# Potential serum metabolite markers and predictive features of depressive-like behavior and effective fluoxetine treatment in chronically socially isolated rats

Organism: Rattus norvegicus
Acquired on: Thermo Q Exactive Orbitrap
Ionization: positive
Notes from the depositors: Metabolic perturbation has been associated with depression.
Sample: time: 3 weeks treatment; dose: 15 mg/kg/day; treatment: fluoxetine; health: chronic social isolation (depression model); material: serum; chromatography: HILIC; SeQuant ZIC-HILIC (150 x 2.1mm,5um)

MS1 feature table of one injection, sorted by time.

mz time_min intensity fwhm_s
160.096 2.36 2.1e5 10
295.164 2.36 1.1e5 13
126.021 2.36 1.0e5 20
734.575 2.36 9.7e4 10
209.091 2.36 7.4e4 43
145.097 2.36 7.3e4 17
176.074 2.36 4.7e4 17
122.060 2.36 2.4e4 23
124.058 2.36 2.2e4 30
131.162 2.36 2.1e4 30
125.071 2.42 9.4e4 13
217.118 2.47 7.8e5 13
146.081 2.47 7.7e5 13
110.060 2.47 6.2e5 13
146.980 2.47 5.5e5 20
190.016 2.47 5.0e5 10
261.144 2.47 4.5e5 13
198.076 2.47 2.8e5 33
231.133 2.47 2.6e5 17
195.076 2.47 2.1e5 13
212.103 2.47 1.6e5 13
223.144 2.47 1.5e5 13
351.016 2.47 1.5e5 13
207.044 2.47 1.3e5 40
440.194 2.47 1.1e5 13
439.277 2.47 9.6e4 13
112.075 2.47 9.2e4 17
241.154 2.47 9.2e4 13
157.097 2.47 8.3e4 13
283.126 2.47 5.1e4 13
169.097 2.47 4.8e4 13
189.123 2.47 4.7e4 13
83.071 2.47 4.2e4 33
172.096 2.47 3.7e4 13
876.557 2.47 3.7e4 27
151.096 2.47 3.6e4 30
246.133 2.47 3.6e4 27
137.071 2.47 2.7e4 27
251.185 2.47 2.5e4 30
287.159 2.47 2.4e4 27
88.039 2.53 5.3e5 17
90.055 2.53 5.0e5 23
167.073 2.53 4.0e5 13
281.149 2.53 2.6e5 13
264.143 2.53 2.2e5 30
96.044 2.53 1.6e5 10
228.195 2.53 1.1e5 33
162.076 2.53 9.8e4 13
202.107 2.53 8.2e4 17
152.070 2.53 7.2e4 33
226.106 2.53 7.0e4 36
182.985 2.53 5.6e4 72
482.328 2.53 5.5e4 10
384.346 2.53 5.3e4 27
186.076 2.53 4.6e4 30
111.055 2.53 4.1e4 33
338.341 2.53 4.1e4 33
236.058 2.53 4.0e4 20
278.159 2.53 3.9e4 33
176.037 2.53 3.9e4 33
168.123 2.53 3.9e4 23
328.320 2.53 3.9e4 40
126.055 2.53 3.8e4 30
128.107 2.53 3.7e4 27
267.171 2.53 3.6e4 36
141.113 2.53 3.5e4 40
887.559 2.53 3.2e4 27
108.081 2.53 3.2e4 30
294.227 2.53 2.9e4 20
235.089 2.53 2.6e4 27
151.075 2.53 2.4e4 17
388.133 2.53 2.4e4 20
189.080 2.53 2.3e4 27
86.023 2.53 2.1e4 27
86.060 2.58 8.2e5 23
307.074 2.58 2.5e5 13
140.070 2.58 1.4e5 17
168.076 2.58 1.3e5 17
161.092 2.58 1.2e5 10
608.384 2.58 7.1e4 17
498.287 2.58 6.8e4 17
229.118 2.58 6.8e4 27
126.066 2.58 5.1e4 13
340.157 2.58 4.2e4 13
245.112 2.58 3.9e4 17
234.079 2.58 3.6e4 30
71.013 2.58 2.9e4 43
480.276 2.58 2.8e4 23
304.157 2.58 2.2e4 27
267.097 2.64 2.4e5 13
113.034 2.64 1.9e5 10
206.102 2.64 1.3e5 13
626.461 2.64 1.2e5 13
250.128 2.64 1.1e5 20
183.076 2.64 5.7e4 20
216.122 2.64 3.6e4 33
204.123 2.64 3.5e4 27
260.149 2.64 3.1e4 17
85.039 2.64 2.9e4 17
215.102 2.64 2.6e4 20
108.048 2.69 3.4e5 13
90.037 2.69 3.1e5 13
172.040 2.69 1.9e5 13
373.134 2.69 1.7e5 13
357.102 2.69 7.6e4 13
375.130 2.69 6.4e4 13
601.264 2.69 5.9e4 13
188.091 2.69 5.3e4 27
278.122 2.69 4.9e4 17
242.075 2.69 4.9e4 27
212.149 2.69 3.1e4 30
97.039 2.69 2.9e4 30
301.118 2.69 2.1e4 20
129.066 2.75 1.2e6 13
127.039 2.75 3.2e5 13
598.430 2.75 3.0e5 17
144.065 2.75 2.6e5 23
210.148 2.75 1.5e5 20
402.130 2.75 1.2e5 13
148.079 2.75 1.0e5 10
405.371 2.75 9.6e4 13
150.054 2.75 8.7e4 20
255.112 2.75 7.4e4 17
209.128 2.75 5.5e4 13
480.212 2.75 4.3e4 10
151.055 2.75 3.9e4 13
81.047 2.75 3.8e4 23
143.081 2.75 3.6e4 17
344.180 2.75 3.6e4 13
272.185 2.75 3.3e4 13
227.102 2.75 3.2e4 20
123.080 2.75 3.1e4 30
628.536 2.75 3.0e4 36
285.144 2.75 2.2e4 33
175.086 2.75 2.1e4 23
132.102 2.80 6.6e5 46
400.114 2.80 5.1e5 13
276.125 2.80 3.3e5 13
245.095 2.80 3.0e5 13
255.133 2.80 2.2e5 10
181.097 2.80 2.1e5 13
147.055 2.80 2.0e5 13
124.075 2.80 1.3e5 17
301.175 2.80 1.1e5 20
173.085 2.80 1.1e5 13
204.086 2.80 9.5e4 30
176.091 2.80 9.5e4 17
87.055 2.80 8.3e4 13
174.076 2.80 7.2e4 17
142.086 2.80 4.5e4 17
369.351 2.80 3.4e4 36
195.068 2.80 3.1e4 17
188.070 2.80 2.9e4 13
299.159 2.80 2.9e4 23
251.102 2.80 2.8e4 13
149.071 2.80 2.7e4 33
243.133 2.80 2.6e4 27
216.086 2.80 2.3e4 33
164.070 2.80 2.3e4 23
136.075 2.80 2.2e4 27
414.130 2.86 6.0e5 20
513.297 2.86 2.6e5 13
208.096 2.86 2.2e5 16
570.398 2.86 1.4e5 10
226.128 2.86 1.2e5 10
168.065 2.86 8.1e4 13
144.982 2.91 1.5e6 53
166.049 2.91 1.3e6 10
148.075 2.91 1.3e6 13
104.107 2.91 1.3e6 26
466.314 2.91 8.4e5 13
146.060 2.91 5.2e5 10
213.123 2.91 5.1e5 10
83.062 2.91 4.5e5 20
148.039 2.91 3.1e5 10
171.076 2.91 2.9e5 13
240.078 2.91 2.5e5 33
175.107 2.91 2.3e5 13
170.117 2.91 2.3e5 20
83.064 2.91 1.7e5 20
154.086 2.91 1.7e5 13
454.208 2.97 1.3e6 13
84.057 2.97 6.8e5 65
163.057 2.97 4.3e5 16
98.060 2.97 3.4e5 130
116.053 2.97 2.8e5 13
84.044 2.97 2.2e5 105
357.156 3.02 4.2e5 13
120.065 3.02 3.1e5 23
84.080 3.02 2.3e5 114
165.061 3.02 1.9e5 10
91.053 3.07 1.2e5 29
477.187 3.13 5.7e5 26
125.010 3.13 4.5e5 22
238.143 3.13 4.1e5 19
238.051 3.13 3.8e5 32
177.046 3.13 3.6e5 26
142.023 3.13 2.9e5 26
101.037 3.13 2.7e5 13
63.022 3.13 1.5e5 22
